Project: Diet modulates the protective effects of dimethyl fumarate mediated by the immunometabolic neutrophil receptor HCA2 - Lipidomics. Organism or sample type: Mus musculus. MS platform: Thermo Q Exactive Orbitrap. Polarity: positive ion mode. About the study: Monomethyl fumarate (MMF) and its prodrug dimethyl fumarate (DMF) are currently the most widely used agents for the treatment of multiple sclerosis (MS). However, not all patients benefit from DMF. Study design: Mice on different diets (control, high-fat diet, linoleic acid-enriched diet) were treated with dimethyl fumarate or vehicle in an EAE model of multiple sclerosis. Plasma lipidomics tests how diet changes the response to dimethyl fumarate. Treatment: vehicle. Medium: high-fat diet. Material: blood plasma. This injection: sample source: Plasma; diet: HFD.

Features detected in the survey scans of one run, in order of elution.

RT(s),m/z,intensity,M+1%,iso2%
769,1400.1427,6.4e5,-,-
769,866.5867,4.5e5,-,-
772,1550.2085,8.9e6,95,47
772,1542.1825,6.1e6,90,46
772,826.5713,5.6e6,42,20
772,1572.1906,5.5e6,91,54
772,613.5554,5.1e6,45,-
772,1452.1720,3.5e6,74,-
772,619.5294,3.5e6,-,-
772,1516.1666,3.0e6,82,44
772,872.6129,2.1e6,-,-
772,1191.8966,2.0e6,-,-
772,1564.1615,1.9e6,64,32
772,788.4979,1.8e6,53,-
772,751.5256,1.5e6,-,-
772,1625.2232,1.4e6,115,-
772,339.2888,1.4e6,-,-
772,1192.3976,1.4e6,-,-
772,847.6648,1.4e6,-,-
772,1582.2095,1.3e6,75,109
772,796.5839,1.2e6,75,-
772,1560.2281,1.1e6,114,-
772,1203.9228,8.5e5,-,-
772,1620.1901,6.3e5,-,-
772,655.5656,5.6e5,-,-
772,1648.2136,3.7e5,144,-
776,1204.4028,6.7e6,140,-
776,1601.2893,5.0e6,-,-
776,826.6308,4.7e6,58,-
776,1215.9311,4.4e6,145,-
776,1598.7108,4.1e6,62,-
776,990.7040,2.0e6,66,31
776,1609.7349,1.8e6,223,-
776,1644.2178,1.5e6,119,-
776,1193.9147,1.5e6,75,-
776,799.6072,1.5e6,113,-
776,1588.2311,1.5e6,55,-
776,1632.2038,1.4e6,102,-
776,874.6695,1.2e6,39,-
776,1621.7626,1.1e6,-,-
776,1514.1603,1.1e6,-,-
776,1638.2373,1.0e6,-,-
776,1604.7037,8.9e5,-,-
776,1569.2174,7.8e5,-,-
776,1233.8832,6.5e5,-,-
776,1640.7077,5.0e5,-,-
776,788.0283,4.9e5,-,-
776,872.5680,4.7e5,-,-
779,1621.2611,1.2e7,114,56
779,1666.1934,3.5e6,104,52
779,811.0999,2.6e6,-,-
779,1238.3977,2.1e6,120,-
779,1689.2471,1.5e6,140,84
779,1249.9256,1.5e6,162,-
779,822.1240,1.5e6,-,-
779,1227.4555,1.3e6,146,-
779,849.6225,1.1e6,-,-
779,1993.5231,9.4e5,-,-
779,1644.3247,9.4e5,152,-
779,1734.1788,8.4e5,-,-
779,1595.2439,8.4e5,-,-
779,1272.3912,6.9e5,142,-
779,1295.9446,5.6e5,-,-
779,1245.4102,5.5e5,143,-
779,1237.4158,4.2e5,-,-
782,901.6379,3.6e6,52,19
782,895.5771,1.7e6,60,-
782,868.5556,1.4e6,51,49
782,892.6028,1.3e6,64,-
782,1283.9169,8.4e5,152,-
782,1317.9095,4.1e5,-,-
785,946.5739,2.3e6,51,20
785,742.6111,1.9e6,52,-
785,1014.5627,1.3e6,54,-
785,969.6256,7.6e5,53,-
785,1082.5487,6.7e5,-,-
785,1037.6115,4.7e5,-,-
785,960.5928,4.4e5,-,-
785,1674.2350,3.7e5,-,-
788,864.6478,1.3e7,57,19
788,1479.1362,1.5e6,112,50
788,984.7069,8.7e5,71,-
788,669.5454,7.8e5,49,-
788,803.6629,4.9e5,-,-
788,936.5439,4.2e5,-,-
788,954.6153,3.9e5,63,-
788,1096.5679,3.2e5,-,-
788,1028.5789,2.7e5,-,-
791,691.5282,4.1e6,43,12
791,686.5732,2.3e6,46,-
791,886.6290,2.2e6,53,19
791,1482.9056,1.8e6,92,47
791,1189.7918,1.2e6,58,-
791,1504.8876,1.0e6,93,53
791,1624.2165,9.9e5,-,-
791,1167.8118,9.0e5,-,-
791,1499.9332,8.1e5,93,75
791,734.6064,7.2e5,48,-
791,929.7331,7.1e5,-,-
791,1455.1334,4.9e5,74,39
791,663.5759,4.5e5,-,-
791,764.6414,4.4e5,42,-
791,651.5362,3.7e5,-,-
791,918.6227,2.6e5,-,-
794,730.5757,7.3e6,49,12
794,589.5560,3.1e6,43,-
794,752.5581,1.6e6,48,-
794,774.5413,7.6e5,46,-
794,833.5882,6.3e5,-,-
794,852.5871,5.7e5,-,-
794,1567.1807,3.9e5,-,-
794,815.5552,2.8e5,-,-
794,900.5707,2.5e5,-,-
794,877.5742,2.5e5,-,-
794,910.5136,2.5e5,-,-
794,997.5926,2.2e5,-,-
798,860.6144,1.0e7,55,23
798,778.5767,9.8e6,50,12
798,844.6190,3.7e6,53,-
798,1398.1483,3.0e6,94,47
798,698.2557,2.8e6,-,-
798,778.6181,2.7e6,40,-
798,875.6235,2.2e6,46,10
798,699.2563,2.1e6,66,30
798,1424.1645,2.0e6,85,43
798,1395.1874,1.7e6,86,-
798,800.5580,1.7e6,44,-
798,928.6022,1.3e6,54,23
798,738.6249,1.2e6,-,-
798,756.6362,1.1e6,50,-
798,1448.1656,8.9e5,88,52
798,943.6126,7.0e5,61,-
798,968.7114,6.5e5,61,-
798,760.6226,5.0e5,42,-
798,1421.2047,4.6e5,-,-
798,638.5603,4.0e5,-,-
798,804.5532,3.9e5,57,-
798,1011.5997,3.8e5,-,-
798,576.5713,3.6e5,-,-
798,890.5262,3.3e5,-,-
798,1010.7228,3.3e5,76,-
798,781.5590,3.1e5,-,-
798,769.5941,3.0e5,-,-
798,859.6043,2.9e5,-,-
798,1046.7202,2.6e5,-,-
798,1079.5868,2.6e5,55,-
798,958.5140,2.4e5,-,-
801,605.5852,7.2e6,38,8
801,609.5343,3.8e6,-,-
801,798.6380,2.6e6,46,11
801,626.5144,2.0e6,-,-
801,1197.0865,1.9e6,-,-
801,346.3332,9.1e5,-,-
801,569.5414,8.6e5,-,-
801,678.5284,7.1e5,-,-
801,299.2579,7.1e5,-,-
801,900.6852,7.1e5,55,-
801,837.6817,5.3e5,-,-
801,772.5874,3.6e5,-,-
801,1229.0629,3.6e5,-,-
801,912.6076,2.7e5,-,-
804,746.5714,5.7e6,47,12
804,667.5285,3.2e6,51,12
804,605.5516,2.6e6,41,9
804,780.6290,2.1e6,-,-
804,768.5533,1.2e6,49,-
804,790.5370,7.0e5,54,-
804,662.5735,6.6e5,-,-
804,858.5229,3.7e5,-,-
804,1255.0789,3.6e5,61,-
804,666.5804,3.2e5,46,-
804,645.5463,3.2e5,39,-
804,1031.7102,2.6e5,-,-
804,926.5107,2.3e5,-,-
804,603.4972,2.3e5,-,-
807,890.6653,1.5e6,57,18
807,1470.9081,6.1e5,98,35
807,1492.8900,4.7e5,69,-
807,627.5368,3.2e5,-,-
807,1458.9094,3.1e5,76,-
807,1487.9339,2.9e5,94,-
807,912.6469,2.5e5,66,-
807,857.6396,2.4e5,61,-
809,830.6494,7.3e6,52,15
809,824.6519,5.7e6,49,12
809,942.6970,1.9e6,63,22
809,790.6578,1.8e6,54,17
809,808.6697,1.4e6,57,15
809,628.6044,1.1e6,50,11
809,641.5882,8.5e5,45,13
809,1337.8710,3.0e5,85,34
809,964.6796,3.0e5,76,-
809,792.5916,2.7e5,-,-
809,1359.8536,2.7e5,81,41
812,874.6689,1.1e6,54,-
814,850.6696,2.3e6,58,12
814,872.6537,1.3e6,56,-
814,548.5054,4.8e5,37,-
814,553.4607,4.3e5,39,-
814,629.5137,2.9e5,54,-
814,569.4348,2.8e5,43,-
816,765.5622,5.2e5,-,-
819,904.6035,3.8e6,53,15
819,972.5916,8.9e5,53,19
819,766.5748,6.2e5,51,-
819,1040.5798,5.7e5,52,14
819,814.5549,5.0e5,-,-
819,921.5939,5.0e5,43,16
819,814.5709,3.9e5,55,20
819,894.5756,3.5e5,-,-
819,881.6407,3.1e5,55,-
819,886.5946,2.9e5,56,-
821,565.5679,2.1e6,42,8
821,587.5498,1.3e6,40,-
821,852.6486,1.2e6,46,-
821,810.6391,8.9e5,-,-
821,665.5885,6.1e5,58,-
821,814.7145,4.4e5,49,-
821,761.6554,4.3e5,39,-
821,852.5881,3.9e5,-,-
821,1108.5676,3.5e5,70,19
821,1176.5555,2.3e5,62,-
824,780.5930,4.6e6,52,11
824,802.5765,9.6e5,49,-
824,892.5433,4.0e5,-,-
824,960.5317,2.7e5,-,-
826,846.6378,3.6e6,56,-
826,831.6957,1.7e6,52,15
826,639.5724,1.3e6,50,-
826,855.6244,5.5e5,52,-
826,860.5786,5.4e5,53,-
826,882.5607,3.8e5,49,-
826,730.6129,3.5e5,45,-
829,804.6352,1.7e6,54,17
829,889.6411,9.9e5,46,-
829,868.6207,7.8e5,52,-
829,764.6421,4.9e5,54,-
829,853.6813,4.2e5,56,-
829,782.6553,4.2e5,45,-
829,756.5922,3.9e5,57,-
829,957.6280,3.4e5,57,-
829,602.5883,2.4e5,-,-
831,1470.9089,1.2e7,81,36
831,1492.8896,6.9e6,79,37
831,821.6520,5.8e6,49,-
831,1487.9353,5.1e6,82,39
831,1514.8706,1.4e6,98,37
831,768.9310,1.2e6,87,-
831,1582.8597,6.6e5,88,45
831,1515.3737,4.0e5,60,-
831,986.7153,4.0e5,72,-
831,1452.8973,3.9e5,91,53
831,1504.3824,3.6e5,95,-
834,682.6362,8.1e5,48,-
834,844.6887,7.1e5,50,-
834,964.7317,5.7e5,68,18
834,835.6681,5.4e5,44,-
834,634.5758,3.1e5,38,-
836,918.6964,3.4e5,58,-
840,667.5290,1.8e6,44,11
840,662.5738,4.3e5,-,-
840,629.5134,3.3e5,49,-
840,1010.7252,2.5e5,60,44
841,693.5448,3.8e6,49,12
841,776.6190,3.0e6,51,14
841,805.6813,1.8e6,53,14
841,688.5895,9.6e5,53,14
841,802.5776,9.0e5,50,-
841,824.5578,7.0e5,48,-
841,671.5628,6.3e5,49,11
841,830.6078,5.7e5,64,-
841,798.6008,5.2e5,43,-
841,709.5188,3.8e5,42,13
841,892.5443,3.5e5,46,-
841,772.5879,3.4e5,-,-
841,960.5322,2.7e5,52,-
841,653.5521,2.6e5,42,-
841,591.5726,2.5e5,40,-
841,1502.9363,2.5e5,66,38
841,896.6530,2.5e5,54,-
841,667.6042,2.4e5,47,-
844,874.6698,1.0e6,56,-
844,768.5923,7.6e5,42,-
844,829.6828,7.2e5,49,-
844,756.6282,4.7e5,49,10
846,825.6567,4.9e6,26,16
846,656.6205,8.0e5,49,12
846,818.6742,5.4e5,47,-
846,638.6096,2.3e5,46,-
848,773.6554,9.3e6,49,13
848,795.6375,2.4e6,45,12
848,719.5596,4.6e5,45,-
848,931.6137,2.6e5,48,-
848,786.6372,2.6e5,59,-
848,809.6786,2.3e5,57,-
848,914.6238,2.3e5,-,-
851,864.6497,3.1e6,55,-
851,863.6295,6.1e5,-,-
851,886.6311,5.6e5,48,-
851,506.5305,5.1e5,35,-
854,802.6332,1.0e7,51,-
854,804.5902,4.0e6,52,-
854,824.6164,1.6e6,46,13
854,848.5570,7.6e5,54,-
854,892.6027,5.2e5,50,-
854,1171.7824,3.8e5,61,19
854,916.5433,3.4e5,55,-
854,826.6911,2.9e5,-,-
854,984.5304,2.6e5,57,-
854,663.5727,2.3e5,64,-
856,888.6458,1.3e6,-,-
856,870.6354,9.9e5,59,-
856,884.5753,5.6e5,44,-
856,952.5634,2.5e5,44,-
857,866.6632,9.4e6,53,17
857,848.6526,6.1e6,54,-
857,857.6383,6.6e5,47,-
857,862.5932,6.5e5,34,-
857,878.6597,4.1e5,60,15
857,956.6329,4.1e5,-,-
857,968.7106,3.9e5,75,34
857,890.6566,2.7e5,-,-
859,818.6459,1.4e6,51,17
859,840.6109,6.3e5,55,19
859,831.6958,4.8e5,55,16
859,874.2653,3.8e5,-,-
859,778.6561,3.3e5,70,-
859,873.2667,2.7e5,-,-
861,666.6392,7.4e5,47,-
861,875.2652,3.6e5,-,-
861,1203.8080,2.9e5,62,-
861,806.6429,2.8e5,-,-
863,828.6924,8.6e5,48,-
863,1181.8265,3.5e5,83,-
863,1177.7820,2.9e5,67,-
863,712.4888,2.3e5,-,-
863,936.7038,2.2e5,54,-
864,782.6048,1.1e7,48,12
864,569.4322,9.5e6,40,9
864,531.4771,8.0e6,41,9
864,822.6357,7.8e6,57,-
864,1083.9286,4.7e6,78,32
864,641.5866,3.5e6,45,12
864,826.5691,1.7e6,50,-
864,548.5481,1.7e6,43,-
864,548.4689,1.2e6,42,-
864,663.4528,9.6e5,42,12
864,535.4717,9.4e5,34,-
864,844.6182,8.6e5,58,-
864,832.6208,7.3e5,49,-
864,548.4467,7.3e5,-,-
864,962.5433,6.5e5,36,-
864,479.4091,6.3e5,32,-
864,894.5568,5.9e5,71,-
864,685.5502,5.7e5,37,-
864,704.5581,5.6e5,34,-
864,1099.9024,5.0e5,85,33
864,744.5905,4.4e5,50,-
864,900.6832,4.4e5,53,-
864,804.6688,3.1e5,-,-
864,1030.5306,3.0e5,-,-
864,912.6058,2.5e5,-,-
867,1078.9736,8.0e6,77,31
867,748.6209,5.7e6,50,14
867,591.4946,2.0e6,32,-
867,492.4410,6.9e5,40,-
867,576.5349,6.8e5,34,-
867,756.5899,3.8e5,44,-
867,962.7207,3.8e5,-,-
867,690.5076,3.1e5,-,-
867,401.3407,2.8e5,-,-
871,986.7206,5.7e6,64,19
871,821.6500,3.6e6,-,-
871,802.6761,2.7e6,-,-
871,640.6234,2.1e6,41,-
871,889.6429,9.7e5,50,-
871,752.6393,7.4e5,34,-
871,770.6487,5.7e5,-,-
871,622.6121,5.4e5,48,-
871,957.6280,5.4e5,35,-
871,1030.6845,3.3e5,79,-
871,1025.6145,3.2e5,52,-
874,577.5183,5.1e6,40,9
874,612.5560,3.0e6,45,10
874,730.5741,1.9e6,47,-
874,1147.9815,1.5e6,85,-
874,627.5340,6.4e5,-,-
874,793.6350,6.2e5,-,-
874,1008.7024,4.7e5,71,-
874,693.5424,3.9e5,48,-
874,752.5573,3.8e5,54,-
874,313.2730,3.8e5,-,-
874,774.5406,3.4e5,-,-
874,685.4984,2.9e5,-,-
874,864.6070,2.3e5,-,-
877,806.6051,1.1e7,52,-
877,774.6361,9.3e6,50,13
877,667.5266,6.4e6,46,-
877,828.5872,2.1e6,54,-
877,662.5715,1.6e6,44,11
